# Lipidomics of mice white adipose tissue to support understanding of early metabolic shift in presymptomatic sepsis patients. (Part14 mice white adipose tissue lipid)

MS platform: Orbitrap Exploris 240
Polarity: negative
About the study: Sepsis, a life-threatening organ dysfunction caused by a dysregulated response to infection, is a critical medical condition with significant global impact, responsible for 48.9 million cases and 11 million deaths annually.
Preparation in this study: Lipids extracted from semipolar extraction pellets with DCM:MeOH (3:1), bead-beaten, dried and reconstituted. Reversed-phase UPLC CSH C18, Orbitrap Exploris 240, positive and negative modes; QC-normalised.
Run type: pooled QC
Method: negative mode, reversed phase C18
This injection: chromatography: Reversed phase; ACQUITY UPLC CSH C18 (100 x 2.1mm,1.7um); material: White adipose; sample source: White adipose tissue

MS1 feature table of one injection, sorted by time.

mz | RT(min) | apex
1151.188 | 12.38 | 4.0e5
1241.078 | 12.40 | 5.5e5
1250.106 | 12.40 | 4.6e5
1040.091 | 12.53 | 5.7e5
1044.126 | 12.54 | 3.7e6
1036.095 | 12.54 | 2.1e6
1049.123 | 12.54 | 1.5e6
1034.097 | 12.54 | 1.3e6
1039.229 | 12.58 | 1.3e6
1054.155 | 12.60 | 3.5e6
1104.138 | 12.60 | 4.1e5
1089.158 | 12.60 | 3.6e5
1048.123 | 12.61 | 2.8e6
1057.155 | 12.61 | 2.4e6
1037.096 | 12.61 | 1.6e6
1035.098 | 12.61 | 1.1e6
963.269 | 12.61 | 8.4e5
726.544 | 12.61 | 6.4e5
1131.132 | 12.61 | 5.8e5
1007.235 | 12.61 | 5.0e5
935.111 | 12.61 | 3.4e5
1140.154 | 12.62 | 5.7e5
1106.137 | 12.62 | 4.7e5
1063.134 | 12.63 | 5.4e5
1040.228 | 12.63 | 5.2e5
1085.130 | 12.63 | 5.0e5
1070.206 | 12.63 | 3.6e5
1064.187 | 12.64 | 2.1e6
856.662 | 12.64 | 4.6e5
1078.236 | 12.64 | 3.6e5
1061.140 | 12.66 | 4.5e5
855.659 | 12.67 | 8.9e5
900.594 | 12.67 | 6.5e5
1142.148 | 12.67 | 4.5e5
1053.168 | 12.73 | 5.2e5
1052.170 | 12.73 | 4.3e5
829.644 | 12.73 | 3.3e5
1051.177 | 12.74 | 3.9e5
1062.066 | 12.76 | 5.5e5
1060.069 | 12.77 | 3.7e5
1070.094 | 12.77 | 3.4e5
1072.095 | 12.79 | 4.5e5
1111.119 | 12.80 | 2.8e6
1105.083 | 12.80 | 1.7e6
1125.172 | 12.80 | 4.1e5
1071.097 | 12.80 | 3.8e5
352.853 | 12.80 | 3.3e5
1061.070 | 12.80 | 3.3e5
1024.178 | 12.83 | 3.2e5
1090.060 | 12.84 | 3.4e6
921.150 | 12.84 | 3.8e5
1107.083 | 12.86 | 4.8e5
1086.135 | 12.90 | 4.6e5
794.570 | 12.92 | 7.5e5
752.340 | 12.96 | 4.3e5
754.338 | 12.96 | 4.0e5
219.845 | 12.98 | 4.8e5
221.842 | 12.99 | 3.2e5
1059.223 | 13.02 | 9.7e5
1095.209 | 13.02 | 3.5e5
1107.096 | 13.02 | 3.3e5
1312.071 | 13.03 | 4.3e5
610.541 | 13.03 | 4.1e5
1057.224 | 13.04 | 9.5e5
1029.192 | 13.05 | 3.6e6
1058.224 | 13.05 | 1.1e6
1110.118 | 13.06 | 2.4e6
1112.117 | 13.06 | 2.0e6
1057.092 | 13.06 | 7.5e5
1136.066 | 13.06 | 3.4e5
1150.023 | 13.07 | 8.8e5
1037.194 | 13.07 | 6.7e5
1055.091 | 13.07 | 6.1e5
1138.064 | 13.07 | 4.7e5
1127.172 | 13.07 | 4.0e5
1152.022 | 13.08 | 1.5e6
1128.173 | 13.08 | 5.0e5
1250.104 | 13.08 | 3.5e5
973.188 | 13.08 | 3.5e5
1063.137 | 13.10 | 2.7e6
1061.139 | 13.10 | 2.2e6
1162.051 | 13.10 | 1.2e6
1160.052 | 13.10 | 1.1e6
1252.104 | 13.10 | 5.4e5
1214.155 | 13.10 | 4.2e5
1090.146 | 13.11 | 1.1e6
881.139 | 13.11 | 5.6e5
1170.082 | 13.11 | 4.7e5
898.152 | 13.11 | 3.8e5
1139.153 | 13.12 | 3.4e6
1131.263 | 13.12 | 5.2e5
923.149 | 13.12 | 4.3e5
858.622 | 13.12 | 3.5e5
1166.061 | 13.12 | 3.3e5
1229.204 | 13.13 | 1.4e6
1100.192 | 13.13 | 7.5e5
1151.188 | 13.13 | 7.0e5
754.338 | 13.13 | 6.5e5
325.184 | 13.13 | 6.3e5
1101.181 | 13.13 | 6.1e5
752.340 | 13.13 | 5.3e5
339.199 | 13.13 | 4.2e5
951.233 | 13.13 | 4.0e5
817.157 | 13.13 | 3.6e5
1182.196 | 13.13 | 3.3e5
1235.143 | 13.14 | 3.2e6
1192.096 | 13.14 | 1.2e6
1290.173 | 13.14 | 8.7e5
1191.096 | 13.14 | 8.3e5
1218.138 | 13.14 | 8.1e5
1097.205 | 13.14 | 7.6e5
681.512 | 13.14 | 7.6e5
235.926 | 13.14 | 6.5e5
249.978 | 13.14 | 5.2e5
952.145 | 13.14 | 4.1e5
952.232 | 13.14 | 3.9e5
1025.242 | 13.15 | 6.9e5
1220.136 | 13.15 | 6.5e5
744.140 | 13.15 | 6.4e5
1350.137 | 13.15 | 4.9e5
1056.045 | 13.15 | 4.8e5
1044.179 | 13.15 | 4.6e5
1042.193 | 13.15 | 3.9e5
1190.157 | 13.16 | 3.5e6
1189.158 | 13.16 | 2.6e6
1145.092 | 13.16 | 1.6e6
683.172 | 13.16 | 1.6e6
1225.181 | 13.16 | 1.0e6
1213.154 | 13.16 | 6.1e5
1181.125 | 13.17 | 2.3e6
311.169 | 13.18 | 6.9e5
729.177 | 13.18 | 6.2e5
1125.269 | 13.19 | 3.0e6
275.322 | 13.19 | 1.3e6
275.072 | 13.19 | 1.1e6
227.494 | 13.19 | 9.5e5
1105.146 | 13.19 | 9.1e5
1132.136 | 13.19 | 8.6e5
891.176 | 13.19 | 8.0e5
1203.150 | 13.19 | 6.8e5
445.084 | 13.19 | 6.3e5
953.121 | 13.20 | 3.2e6
877.212 | 13.20 | 2.3e6
299.044 | 13.20 | 2.2e6
203.074 | 13.20 | 2.2e6
803.196 | 13.20 | 2.1e6
921.150 | 13.20 | 1.6e6
1143.153 | 13.20 | 1.6e6
201.071 | 13.20 | 1.4e6
1184.124 | 13.20 | 1.4e6
1216.100 | 13.20 | 1.3e6
1197.157 | 13.20 | 1.3e6
1133.248 | 13.20 | 1.2e6
274.822 | 13.20 | 1.2e6
1043.182 | 13.20 | 1.1e6
242.943 | 13.20 | 1.0e6
1283.149 | 13.20 | 7.6e5
892.176 | 13.20 | 7.5e5
954.122 | 13.21 | 3.6e6
1180.126 | 13.21 | 3.0e6
1155.190 | 13.21 | 2.1e6
922.150 | 13.21 | 1.7e6
863.074 | 13.21 | 1.5e6
1098.203 | 13.21 | 1.2e6
304.914 | 13.21 | 1.1e6
981.117 | 13.23 | 2.7e6
812.541 | 13.24 | 1.4e6
1282.149 | 13.24 | 9.8e5
1221.185 | 13.25 | 3.1e6
371.066 | 13.25 | 7.1e5
808.102 | 13.25 | 4.5e5
1198.189 | 13.26 | 2.5e6
997.076 | 13.26 | 1.4e6
1039.213 | 13.26 | 8.9e5
770.570 | 13.26 | 5.4e5
981.225 | 13.26 | 4.5e5
1188.158 | 13.27 | 2.3e6
1192.161 | 13.27 | 1.4e6
996.078 | 13.27 | 1.3e6
995.077 | 13.27 | 1.3e6
1014.090 | 13.27 | 6.9e5
1027.241 | 13.27 | 5.5e5
669.119 | 13.27 | 4.3e5
1211.157 | 13.28 | 9.7e5
249.978 | 13.28 | 6.0e5
801.126 | 13.28 | 5.8e5
1206.150 | 13.28 | 3.3e5
949.163 | 13.29 | 2.0e6
1289.172 | 13.29 | 1.5e6
1058.224 | 13.29 | 1.4e6
1213.155 | 13.29 | 1.3e6
1057.225 | 13.29 | 1.1e6
952.157 | 13.29 | 1.0e6
1040.214 | 13.29 | 7.5e5
843.658 | 13.29 | 6.7e5
1324.306 | 13.29 | 5.3e5
1135.224 | 13.29 | 4.2e5
1093.144 | 13.29 | 3.9e5
1366.185 | 13.29 | 3.4e5
1325.196 | 13.29 | 3.3e5
